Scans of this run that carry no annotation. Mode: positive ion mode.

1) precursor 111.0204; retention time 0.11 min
# Peak m/z | Abundance
70.0654 | 41
70.9421 | 138
72.9373 | 40
77.9990 | 198
83.0605 | 54
87.0041 | 999
88.0043 | 740
88.9526 | 44
89.0020 | 350
96.0095 | 52
97.0096 | 271
98.0073 | 86
100.0244 | 42
105.0034 | 55

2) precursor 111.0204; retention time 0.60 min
# Peak m/z | Abundance
68.0498 | 41
70.0654 | 39
70.9421 | 109
77.9990 | 251
83.0605 | 54
87.0041 | 883
88.0043 | 999
89.0020 | 454
94.0288 | 38
96.0094 | 85
97.0096 | 353
98.0074 | 112
100.0245 | 55
105.0035 | 55

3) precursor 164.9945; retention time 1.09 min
# Peak m/z | Abundance
84.9598 | 999
102.9704 | 147
109.0650 | 29
116.9664 | 58
120.0810 | 519
120.9811 | 28
121.0844 | 98
123.0806 | 28
124.0759 | 40
124.0874 | 34
125.9866 | 45
139.9827 | 33
143.9971 | 43
150.0915 | 46

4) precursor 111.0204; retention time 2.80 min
# Peak m/z | Abundance
77.9990 | 57
78.9991 | 35
87.0041 | 270
88.0043 | 999
89.0020 | 469
97.0096 | 329
98.0073 | 146

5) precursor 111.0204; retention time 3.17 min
# Peak m/z | Abundance
70.0654 | 23
77.9989 | 77
78.9991 | 43
87.0041 | 293
88.0043 | 999
89.0020 | 424
96.0093 | 20
97.0096 | 304
98.0073 | 133

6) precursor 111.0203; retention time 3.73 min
# Peak m/z | Abundance
77.9990 | 21
78.9991 | 31
87.0041 | 138
88.0043 | 999
89.0020 | 380
97.0096 | 326
98.0073 | 121

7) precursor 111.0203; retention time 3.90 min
# Peak m/z | Abundance
77.9989 | 38
78.9991 | 48
87.0041 | 180
88.0043 | 999
89.0020 | 453
97.0096 | 330
98.0073 | 160

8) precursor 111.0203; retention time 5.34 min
# Peak m/z | Abundance
77.9990 | 87
78.9991 | 50
87.0041 | 335
88.0043 | 999
89.0020 | 445
97.0096 | 280
98.0073 | 119

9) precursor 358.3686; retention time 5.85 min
# Peak m/z | Abundance
71.9411 | 39
81.0700 | 41
88.0758 | 61
91.8880 | 102
95.0856 | 56
99.0442 | 53
184.0737 | 71
238.1006 | 40
257.1516 | 45
289.1474 | 43
338.3011 | 37
340.3593 | 52
344.9817 | 37
358.3681 | 999

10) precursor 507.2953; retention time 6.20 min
# Peak m/z | Abundance
59.0496 | 27
90.9767 | 15
91.8888 | 17
93.0701 | 13
107.0491 | 13
138.1664 | 14
149.1327 | 15
240.9702 | 13
249.1840 | 16
324.1966 | 15
389.8110 | 15
409.8213 | 14
486.8186 | 15
507.3001 | 999

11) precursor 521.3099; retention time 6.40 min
# Peak m/z | Abundance
59.0496 | 63
63.9780 | 56
81.0699 | 92
90.9767 | 70
91.8874 | 58
109.0649 | 62
170.8178 | 63
173.9650 | 63
177.9722 | 58
184.0736 | 113
198.0070 | 57
425.0116 | 61
510.6783 | 67
521.3102 | 999

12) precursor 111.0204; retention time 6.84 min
# Peak m/z | Abundance
69.0450 | 47
70.0654 | 87
77.9990 | 68
78.9992 | 42
83.0605 | 22
87.0041 | 283
88.0043 | 999
89.0020 | 393
97.0096 | 321
98.0073 | 139

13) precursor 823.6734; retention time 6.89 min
# Peak m/z | Abundance
59.0496 | 30
86.0965 | 214
89.0597 | 37
125.0001 | 41
146.9820 | 140
184.0737 | 999
185.0770 | 55

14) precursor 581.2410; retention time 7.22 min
# Peak m/z | Abundance
91.8883 | 119
213.1025 | 59
226.0740 | 95
229.0974 | 71
241.0972 | 438
242.1008 | 81
253.0974 | 239
254.1011 | 56
255.1136 | 93
283.1078 | 999
284.1111 | 177
295.1077 | 217
297.1231 | 294
299.1393 | 391

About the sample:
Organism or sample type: Homo sapiens
Mass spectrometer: Q Exactive
Study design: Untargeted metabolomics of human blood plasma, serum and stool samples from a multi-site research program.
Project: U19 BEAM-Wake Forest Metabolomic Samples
